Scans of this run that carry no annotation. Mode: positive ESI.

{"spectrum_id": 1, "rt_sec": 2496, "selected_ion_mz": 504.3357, "MZ": [151.0761,179.0710,181.1231,197.0817,236.1302,249.1156,335.1470,390.1903,392.2069,444.3091,447.2716,448.2677,501.3739,502.3166], "I": [31.5,100.0,22.3,78.8,40.9,13.1,17.7,13.6,19.3,15.9,18.1,14.2,17.6,19.5]}

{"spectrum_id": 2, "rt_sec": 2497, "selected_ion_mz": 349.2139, "MZ": [134.0935,165.0912,184.0755,190.9352,207.9857,221.1108,235.1312,253.0436,264.2627,264.2877,291.1291,295.1223,347.2039,349.2112], "I": [37.5,35.3,100.0,36.8,34.6,33.8,33.8,39.0,39.0,37.5,40.4,45.6,60.3,97.8]}

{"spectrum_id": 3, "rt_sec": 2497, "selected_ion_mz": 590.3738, "MZ": [205.0869,216.1383,223.0981,234.1516,241.1049,262.1462,278.1402,280.1555,418.2184,478.2406,479.2576,530.3461,531.3553,590.3686], "I": [33.0,36.1,74.5,77.1,35.0,46.6,27.0,100.0,40.0,33.2,31.9,80.6,37.2,97.7]}

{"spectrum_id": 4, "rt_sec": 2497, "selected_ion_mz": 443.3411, "MZ": [123.0485,235.0916,248.0895,276.2074,315.2776,317.1658,376.2083,387.2438,389.3156,390.2953,399.2330,429.3034,441.2260,443.3359], "I": [7.3,5.0,6.0,5.0,4.8,4.8,4.6,5.8,4.6,5.3,5.3,7.1,5.6,100.0]}

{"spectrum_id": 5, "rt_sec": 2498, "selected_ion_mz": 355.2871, "MZ": [70.9104,107.0715,115.1267,124.9997,156.8943,159.1238,178.9889,184.0736,185.0731,185.0947,215.1371,264.2649,278.8068,328.8285], "I": [77.5,70.0,60.0,56.3,66.3,62.5,76.3,93.8,98.8,60.0,78.8,100.0,63.8,65.0]}

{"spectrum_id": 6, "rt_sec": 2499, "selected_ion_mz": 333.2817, "MZ": [118.9209,154.8933,173.1219,182.0826,193.0782,209.1740,211.8657,224.1366,240.2961,250.8977,277.1492,280.0699,330.2073,331.2123], "I": [34.4,35.8,30.5,38.4,51.7,30.5,29.8,55.6,33.1,40.4,27.8,28.5,33.8,100.0]}

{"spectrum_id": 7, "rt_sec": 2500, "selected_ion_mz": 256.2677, "MZ": [93.0726,134.0795,135.0899,137.0940,149.1131,151.8695,169.9757,178.9883,187.1839,189.0028,194.9758,205.0423,212.2366,223.0009], "I": [69.1,89.7,76.5,75.0,67.7,70.6,67.7,70.6,75.0,83.9,82.4,100.0,86.8,72.1]}

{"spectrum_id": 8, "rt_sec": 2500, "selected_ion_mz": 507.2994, "MZ": [151.0760,179.0702,197.0822,236.1291,239.0916,254.1416,335.1454,392.2036,393.2140,444.3057,447.2713,504.3306,505.3324,507.2934], "I": [33.0,100.0,93.1,29.5,16.6,17.2,16.7,46.0,15.9,17.2,28.3,54.0,26.6,44.9]}

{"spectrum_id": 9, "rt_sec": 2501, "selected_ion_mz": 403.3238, "MZ": [135.0018,158.9660,203.1277,207.1027,223.1019,237.1353,251.1206,263.1628,273.1620,313.2046,359.2675,399.3085,400.3108,401.3073], "I": [32.3,25.2,21.0,19.5,19.5,27.8,27.8,19.5,26.7,26.7,20.3,100.0,55.7,74.8]}

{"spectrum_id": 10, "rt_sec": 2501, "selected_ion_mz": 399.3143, "MZ": [123.1341,139.1176,153.0553,165.1292,209.0995,231.0871,255.1605,262.1800,264.2737,329.1861,361.2792,379.3211,388.2547,399.3102], "I": [7.0,6.9,7.3,7.3,8.2,7.5,6.6,7.7,6.7,7.7,8.1,18.5,8.4,100.0]}

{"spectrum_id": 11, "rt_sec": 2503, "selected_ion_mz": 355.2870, "MZ": [90.9289,125.0028,150.1322,159.0488,180.0014,184.0761,185.0790,223.1316,230.2566,237.1433,264.2697,293.1591,328.7136,333.2172], "I": [31.1,34.4,39.7,31.1,33.1,100.0,37.1,33.8,36.4,34.4,45.0,33.1,30.5,38.4]}

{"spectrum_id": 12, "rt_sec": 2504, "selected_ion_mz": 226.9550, "MZ": [92.9920,162.0520,174.9947,177.0073,186.9999,189.0055,198.1202,205.0536,211.1078,211.1249,211.1460,224.1098,224.1396,225.1424], "I": [42.2,36.7,40.6,36.7,48.4,33.6,39.8,34.4,34.4,100.0,37.5,37.5,38.3,53.1]}

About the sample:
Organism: Homo sapiens
Instrument: maXis
Preparation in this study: Sputum collected in liquid nitrogen dewar; extracted with ethyl acetate and methanol; 1 hour HPLC run on maXis QTOF.
This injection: material: sputum; method: maXis, HPLC 1 hour; clinical group: cystic fibrosis
Project: HPLC CF Sputa Ex v St May 2014 maxis
